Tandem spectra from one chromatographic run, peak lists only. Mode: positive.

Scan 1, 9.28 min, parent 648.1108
mz,intensity
648.104,100
175.129,13
421.301,9
619.856,8
309.116,7
619.772,7
81.030,7
179.120,7
387.228,7
524.844,7

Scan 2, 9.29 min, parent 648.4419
mz,intensity
648.440,100
108.086,15
215.147,14
117.087,6
563.380,5
644.929,5
646.461,5
645.553,5
186.124,5
583.913,5

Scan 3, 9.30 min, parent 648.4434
mz,intensity
648.440,100
117.091,7
273.185,4
137.111,4
247.831,4
645.480,3
305.869,3
115.075,3
267.846,3
233.173,3

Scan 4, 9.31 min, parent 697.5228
mz,intensity
697.521,100
311.296,7
695.521,6
533.432,6
283.256,5
190.901,5
678.631,5
694.966,5
406.274,5
191.901,4

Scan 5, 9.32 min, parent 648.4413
mz,intensity
648.441,100
175.132,4
325.220,3
215.147,3
117.092,3
646.451,3
621.425,3
409.356,3
267.171,2
645.441,2

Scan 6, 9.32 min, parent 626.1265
mz,intensity
623.031,100
624.030,19
622.030,12
117.091,6
541.011,5
108.086,5
175.134,4
289.944,4
233.175,3
227.933,3

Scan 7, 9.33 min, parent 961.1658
mz,intensity
961.163,100
959.546,5
958.532,4
215.159,4
505.336,4
959.140,4
958.193,4
906.242,4
912.620,3
958.707,3

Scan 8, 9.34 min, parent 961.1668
mz,intensity
961.165,100
958.686,6
959.175,5
958.180,5
903.695,2
792.539,2
563.383,2
795.558,2
447.290,2
953.414,2

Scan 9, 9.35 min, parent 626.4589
mz,intensity
623.032,100
624.035,31
117.090,10
108.085,7
137.106,5
541.008,5
175.132,5
233.176,4
622.026,3
267.941,3

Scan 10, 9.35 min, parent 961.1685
mz,intensity
961.163,100
958.690,7
958.191,7
959.189,5
957.680,4
621.423,2
935.013,2
959.330,2
407.291,2
757.045,2

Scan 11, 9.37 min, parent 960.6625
mz,intensity
960.662,100
958.680,4
795.545,4
957.668,3
958.184,2
958.009,2
954.376,2
793.509,2
793.565,2
447.298,2

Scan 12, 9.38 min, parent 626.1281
mz,intensity
623.032,100
624.033,17
622.027,14
541.009,8
476.995,4
117.092,4
137.104,4
175.132,3
267.939,3
393.973,3

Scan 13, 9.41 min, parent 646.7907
mz,intensity
267.173,100
438.283,81
186.127,73
286.857,73
247.832,66
81.030,64
438.789,60
621.414,56
233.180,55
389.233,55

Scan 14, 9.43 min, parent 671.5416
mz,intensity
671.543,100
669.529,20
668.122,16
667.784,12
117.090,9
668.790,8
669.489,7
669.955,5
278.814,5
460.310,5

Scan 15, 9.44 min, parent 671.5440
mz,intensity
671.542,100
669.527,9
668.125,6
668.454,5
667.798,4
175.127,4
115.073,4
668.553,4
117.086,4
649.154,4

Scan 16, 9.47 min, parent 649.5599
mz,intensity
283.302,100
341.347,68
117.091,51
175.132,50
155.175,40
101.095,38
225.258,33
115.077,29
647.443,26
342.346,25

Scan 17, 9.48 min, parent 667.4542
mz,intensity
667.456,100
117.092,16
665.544,8
389.255,8
81.033,7
545.368,7
563.385,7
313.197,6
209.138,6
201.136,6

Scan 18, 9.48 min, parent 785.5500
mz,intensity
785.550,100
783.600,11
704.474,4
166.129,3
288.803,3
331.728,3
783.882,3
569.360,3
782.569,3
318.729,3

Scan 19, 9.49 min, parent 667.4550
mz,intensity
667.453,100
665.439,6
244.168,6
175.132,5
664.448,5
108.085,5
665.526,4
325.223,4
465.329,4
665.931,4

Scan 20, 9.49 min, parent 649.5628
mz,intensity
341.340,100
283.303,79
175.135,63
225.257,58
127.150,44
117.092,39
342.344,29
141.161,28
101.101,27
244.166,26

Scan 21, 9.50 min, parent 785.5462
mz,intensity
785.549,100
782.575,8
783.553,7
704.489,6
782.002,4
782.807,4
783.618,4
777.531,4
532.005,4
704.984,4

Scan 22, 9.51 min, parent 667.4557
mz,intensity
667.453,100
305.870,6
665.443,5
380.244,5
325.217,4
447.282,4
215.154,4
649.569,4
233.174,4
665.802,3

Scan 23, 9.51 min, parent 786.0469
mz,intensity
786.050,100
783.077,12
782.576,9
783.573,8
652.447,6
704.480,6
784.512,5
782.031,4
139.065,4
293.144,4

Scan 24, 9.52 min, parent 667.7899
mz,intensity
667.789,100
305.875,4
665.442,4
665.531,3
215.151,3
409.264,3
438.786,3
505.335,2
621.413,2
244.165,2

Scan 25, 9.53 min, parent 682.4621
mz,intensity
682.467,100
283.268,10
99.081,10
247.828,9
679.553,9
680.496,8
458.819,7
679.471,7
243.915,7
151.089,6

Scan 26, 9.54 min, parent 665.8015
mz,intensity
496.329,100
665.807,92
175.134,70
267.174,63
186.124,56
467.310,56
663.440,56
215.148,50
273.190,50
621.407,49

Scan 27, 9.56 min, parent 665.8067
mz,intensity
247.833,100
663.464,75
267.181,59
117.092,58
496.330,41
563.376,33
389.255,32
525.334,31
662.444,29
159.137,27

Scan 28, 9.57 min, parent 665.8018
mz,intensity
267.178,100
305.871,95
447.292,67
418.338,66
186.126,66
604.230,65
438.291,60
108.084,54
175.135,54
215.157,46

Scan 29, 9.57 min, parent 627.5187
mz,intensity
627.518,100
624.033,53
422.374,11
624.474,9
625.031,7
190.903,6
625.507,6
139.088,5
423.384,5
625.316,5

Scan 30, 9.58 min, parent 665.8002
mz,intensity
117.091,100
438.795,98
306.204,85
186.126,81
409.267,81
233.172,76
505.332,69
437.272,66
371.237,64
563.386,63

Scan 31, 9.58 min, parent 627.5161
mz,intensity
627.518,100
624.033,63
625.489,17
625.047,11
422.384,9
624.462,8
99.081,8
233.169,7
319.178,7
173.059,7

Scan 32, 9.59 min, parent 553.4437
mz,intensity
553.443,100
507.437,15
551.382,9
550.293,9
550.621,9
551.745,9
137.055,8
508.440,8
176.995,7
313.199,7

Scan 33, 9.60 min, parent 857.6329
mz,intensity
857.633,100
237.113,6
805.528,6
390.311,6
855.912,6
809.200,5
485.340,5
854.718,5
798.309,4
803.594,4

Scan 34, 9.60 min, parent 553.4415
mz,intensity
553.444,100
550.625,16
449.399,12
550.456,11
507.431,10
493.194,10
155.061,9
263.125,9
195.066,8
123.045,8

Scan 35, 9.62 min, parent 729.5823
mz,intensity
729.586,100
727.570,10
726.516,9
726.476,8
727.503,8
611.565,5
292.004,4
277.153,4
726.151,4
109.102,4

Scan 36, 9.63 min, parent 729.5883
mz,intensity
729.584,100
727.566,6
727.509,6
727.991,4
685.432,3
391.309,2
726.502,2
727.040,2
620.492,2
726.198,2

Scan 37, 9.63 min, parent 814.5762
mz,intensity
814.579,100
810.592,7
812.109,7
612.913,7
475.138,6
811.576,5
235.161,5
371.254,5
759.490,5
214.151,4

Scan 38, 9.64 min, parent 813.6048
mz,intensity
813.607,100
812.091,7
809.547,7
811.609,7
737.501,6
810.580,5
480.018,4
809.788,4
117.092,4
809.628,4

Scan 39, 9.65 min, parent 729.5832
mz,intensity
729.585,100
727.572,8
686.440,2
494.998,1
165.168,1
726.585,1
213.108,1
614.394,1
727.308,1
261.017,1

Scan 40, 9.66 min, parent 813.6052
mz,intensity
813.610,100
811.691,9
419.337,7
307.267,7
467.803,7
725.472,7
305.133,7
409.265,7
187.075,6
272.197,6

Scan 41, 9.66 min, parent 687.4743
mz,intensity
687.472,100
685.557,91
685.438,75
684.550,62
667.441,42
525.353,30
99.040,24
609.878,24
675.879,24
166.117,22

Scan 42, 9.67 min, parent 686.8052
mz,intensity
686.805,100
683.534,22
115.074,16
99.080,15
241.114,15
291.153,15
188.140,15
353.191,14
684.445,14
254.183,12

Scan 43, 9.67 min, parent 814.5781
mz,intensity
814.573,100
812.593,9
812.099,9
173.151,6
811.655,6
291.877,6
361.272,6
174.165,5
233.176,5
811.592,5

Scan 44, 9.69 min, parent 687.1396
mz,intensity
687.135,100
685.555,62
683.533,15
685.433,15
186.121,13
302.210,9
447.293,8
679.810,8
683.470,8
87.064,8

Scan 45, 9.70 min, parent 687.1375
mz,intensity
687.138,100
685.561,29
685.483,12
215.148,7
363.911,6
447.317,6
349.260,5
117.089,5
403.259,4
685.229,4

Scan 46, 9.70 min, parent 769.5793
mz,intensity
769.582,100
768.030,10
765.523,8
765.154,6
765.847,6
397.297,5
765.616,5
766.174,5
175.141,5
509.612,4

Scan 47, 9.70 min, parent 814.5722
mz,intensity
814.569,100
812.104,22
127.091,8
811.611,6
441.334,6
272.201,5
293.257,5
812.577,5
224.160,5
729.013,5

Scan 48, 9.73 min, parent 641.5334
mz,intensity
641.530,100
639.513,38
639.451,9
638.442,8
585.384,3
218.054,3
638.967,3
639.591,3
639.918,3
639.292,3

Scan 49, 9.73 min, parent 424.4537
mz,intensity
424.450,100
200.203,12
295.161,8
237.114,6
393.199,6
133.104,5
422.244,5
203.186,4
323.163,4
123.041,4

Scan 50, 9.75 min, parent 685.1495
mz,intensity
683.537,100
467.310,40
679.464,34
157.120,22
505.338,20
621.417,19
409.270,18
554.365,17
685.158,16
247.830,15

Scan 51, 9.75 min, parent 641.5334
mz,intensity
641.531,100
639.515,19
638.456,2
639.450,2
638.959,1
638.173,1
638.664,1
123.042,1
117.093,1
273.193,1

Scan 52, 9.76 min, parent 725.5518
mz,intensity
725.554,100
723.584,8
723.510,5
177.096,5
144.103,4
723.430,4
164.086,4
489.340,4
722.535,4
723.383,4

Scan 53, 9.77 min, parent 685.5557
mz,intensity
685.558,100
683.548,14
683.494,9
682.507,8
447.294,6
563.380,6
679.457,6
186.123,6
683.980,6
87.046,5

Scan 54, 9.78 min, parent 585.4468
mz,intensity
583.490,100
585.447,41
558.008,3
529.392,2
558.042,2
373.963,2
290.924,1
538.094,1
583.299,1
393.975,1

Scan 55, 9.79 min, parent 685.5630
mz,intensity
685.558,100
682.547,16
331.218,11
409.267,7
683.537,7
679.451,7
305.878,7
683.486,6
621.418,6
228.817,5

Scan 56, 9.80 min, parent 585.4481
mz,intensity
583.491,100
585.449,73
529.390,4
419.204,2
449.804,2
117.091,2
435.322,2
582.865,2
282.192,2
582.497,2

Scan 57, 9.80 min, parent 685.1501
mz,intensity
681.525,100
682.531,83
683.551,56
157.101,27
679.460,26
525.350,23
563.380,22
247.830,22
363.907,22
681.460,21

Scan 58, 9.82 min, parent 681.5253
mz,intensity
681.525,100
247.829,39
409.263,33
117.091,30
438.291,30
525.346,29
447.294,27
273.179,21
389.253,20
505.333,19

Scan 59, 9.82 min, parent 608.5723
mz,intensity
282.282,100
608.568,93
352.334,41
580.573,26
283.278,17
283.307,16
605.432,14
590.566,14
233.175,13
329.237,12

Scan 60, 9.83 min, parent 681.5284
mz,intensity
681.531,100
467.310,61
247.830,27
438.286,23
496.833,23
117.093,23
496.333,23
248.164,23
525.850,22
267.179,21

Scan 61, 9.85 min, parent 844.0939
mz,intensity
844.090,100
842.579,43
841.112,24
806.062,22
842.110,20
816.559,19
841.225,18
273.209,18
686.781,18
841.591,18

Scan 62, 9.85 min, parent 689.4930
mz,intensity
687.136,100
686.802,68
687.472,62
687.804,32
689.497,7
687.642,3
687.562,3
686.562,3
687.360,3
389.245,2

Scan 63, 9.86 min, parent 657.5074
mz,intensity
657.508,100
654.486,22
654.410,11
275.186,10
655.558,9
135.011,8
465.130,8
603.403,8
584.400,8
97.101,7

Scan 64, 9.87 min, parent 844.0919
mz,intensity
844.100,100
841.252,15
841.659,12
842.100,11
211.093,11
687.471,10
841.595,9
302.206,8
784.537,8
789.209,8

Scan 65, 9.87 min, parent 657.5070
mz,intensity
657.505,100
371.237,8
207.093,7
253.116,7
139.110,7
168.028,7
587.465,7
433.018,6
476.393,6
654.550,6

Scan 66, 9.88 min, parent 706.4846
mz,intensity
706.483,100
641.545,44
703.478,40
703.521,29
704.486,22
235.168,21
641.506,21
639.491,19
302.007,19
687.135,19

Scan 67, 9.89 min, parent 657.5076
mz,intensity
657.510,100
655.531,13
654.401,9
186.123,7
277.149,7
103.076,7
155.036,7
637.007,6
213.018,6
233.167,6

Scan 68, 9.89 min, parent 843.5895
mz,intensity
843.587,100
841.557,10
841.268,9
613.109,7
840.919,7
138.051,7
561.358,7
841.110,7
842.086,7
281.143,6

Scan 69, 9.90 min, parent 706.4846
mz,intensity
706.485,100
641.534,34
642.542,14
704.514,14
267.181,10
703.551,10
702.545,8
703.599,7
563.370,7
487.817,7

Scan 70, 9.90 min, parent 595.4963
mz,intensity
595.491,100
447.356,8
217.103,7
347.208,7
256.095,6
277.143,6
556.010,5
335.089,5
403.959,5
192.077,5

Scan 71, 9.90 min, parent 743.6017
mz,intensity
743.595,100
740.529,38
741.577,21
686.790,18
103.078,12
741.001,12
742.077,12
742.043,10
207.030,9
626.638,9

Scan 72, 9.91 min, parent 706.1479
mz,intensity
706.148,100
704.501,9
235.156,7
157.123,6
313.199,5
703.499,5
641.525,5
363.246,4
514.374,4
563.366,4

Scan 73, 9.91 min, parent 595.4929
mz,intensity
595.490,100
123.045,10
570.712,10
147.040,9
203.100,8
517.812,8
593.815,8
197.088,8
592.470,8
499.410,8

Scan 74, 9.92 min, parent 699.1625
mz,intensity
697.558,100
696.808,29
696.145,20
438.292,19
642.529,18
496.325,14
696.707,14
696.955,13
697.649,13
215.144,12

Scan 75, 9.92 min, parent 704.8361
mz,intensity
701.566,100
390.306,68
701.511,63
99.083,50
267.178,49
602.401,36
643.537,34
301.194,33
702.199,33
191.002,32

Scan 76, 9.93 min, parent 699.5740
mz,intensity
699.572,100
697.554,33
696.471,15
516.848,7
696.808,6
641.537,6
505.339,6
697.133,6
554.361,5
616.452,5

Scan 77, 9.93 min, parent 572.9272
mz,intensity
572.926,100
570.388,36
357.149,22
553.464,16
570.331,15
350.194,14
570.716,14
193.163,13
483.768,13
213.171,13

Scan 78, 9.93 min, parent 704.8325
mz,intensity
701.581,100
390.309,37
704.827,31
137.102,31
391.314,22
699.711,17
409.788,17
159.122,16
622.415,16
701.837,16

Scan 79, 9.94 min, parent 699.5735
mz,intensity
699.574,100
697.563,31
267.177,9
696.812,5
467.305,4
305.872,3
545.363,3
696.465,3
175.129,3
409.265,2

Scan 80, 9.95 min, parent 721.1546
mz,intensity
721.159,100
719.017,51
719.530,34
718.513,23
717.472,16
717.724,14
467.310,12
706.131,12
355.356,11
164.905,11

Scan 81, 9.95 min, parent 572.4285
mz,intensity
572.423,100
570.396,17
570.049,11
293.191,8
570.729,8
173.077,8
240.279,8
331.204,8
225.143,7
274.233,7

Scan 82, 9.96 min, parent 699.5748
mz,intensity
699.574,100
697.562,13
438.282,2
696.473,2
679.457,2
302.208,1
244.165,1
273.188,1
325.216,1
525.356,1

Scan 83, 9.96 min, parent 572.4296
mz,intensity
572.424,100
570.049,10
569.312,7
438.026,6
570.734,6
227.064,6
570.367,5
88.022,5
439.209,5
546.431,5

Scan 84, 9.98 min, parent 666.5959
mz,intensity
663.457,100
368.328,92
495.268,48
130.096,47
369.343,47
663.691,38
607.391,34
663.513,34
428.365,33
664.460,32

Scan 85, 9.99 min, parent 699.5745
mz,intensity
699.574,100
697.560,7
696.480,1
697.003,1
438.291,1
525.352,1
247.825,1

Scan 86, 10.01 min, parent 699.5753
mz,intensity
699.575,100
697.559,1

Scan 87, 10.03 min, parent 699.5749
mz,intensity
699.575,100

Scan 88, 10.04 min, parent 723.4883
mz,intensity
685.435,100
686.437,36
663.454,32
664.457,15
495.263,15
439.199,8
607.390,7
551.326,7
721.151,6
552.326,6

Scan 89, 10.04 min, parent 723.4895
mz,intensity
685.438,100
686.440,33
663.458,26
551.330,14
495.270,14
439.206,9
664.460,9
607.389,8
383.142,6
608.394,5

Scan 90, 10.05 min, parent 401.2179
mz,intensity
399.309,100
353.186,20
352.679,17
353.673,17
325.150,11
173.072,10
354.181,10
399.367,9
354.676,8
137.053,7

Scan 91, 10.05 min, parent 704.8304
mz,intensity
701.582,100
702.585,21
700.579,17

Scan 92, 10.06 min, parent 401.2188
mz,intensity
399.308,100
352.677,28
353.180,14
115.963,8
159.970,6
353.679,6
361.192,5
399.251,5
317.173,5
229.917,5

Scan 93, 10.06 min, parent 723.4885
mz,intensity
685.435,100
663.453,25
686.435,22
607.392,12
495.267,11
551.330,11
383.142,9
664.464,8
439.204,8
327.079,5

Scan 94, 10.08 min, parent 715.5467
mz,intensity
715.550,100
467.312,7
713.346,5
713.513,5
277.841,5
390.309,4
465.354,4
712.147,4
117.092,4
434.727,4

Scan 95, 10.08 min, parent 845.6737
mz,intensity
845.667,100
843.654,14
235.165,4
843.709,3
685.432,3
842.647,3
674.997,3
842.908,3
843.575,3
133.050,2

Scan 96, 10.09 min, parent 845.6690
mz,intensity
845.668,100
843.664,4
788.879,3
844.071,3
842.255,3
706.171,2
841.906,2
143.106,2
842.583,2
172.087,2

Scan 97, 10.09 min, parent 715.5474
mz,intensity
715.550,100
713.565,7
712.494,4
163.118,4
447.299,3
506.334,3
185.117,3
713.005,3
101.101,3
713.504,3

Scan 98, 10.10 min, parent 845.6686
mz,intensity
845.669,100
841.575,3
842.579,2
843.687,2
841.633,2
843.627,2
843.098,1
194.103,1
395.305,1
610.391,1

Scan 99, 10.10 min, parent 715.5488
mz,intensity
715.553,100
712.506,10
611.419,9
466.311,7
121.018,6
546.949,6
283.257,6
712.591,6
713.515,6
630.975,6

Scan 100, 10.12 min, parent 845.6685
mz,intensity
845.668,100
843.646,3
842.575,2
842.251,2
842.639,2
841.605,2
843.091,1
799.397,1
215.144,1
824.608,1
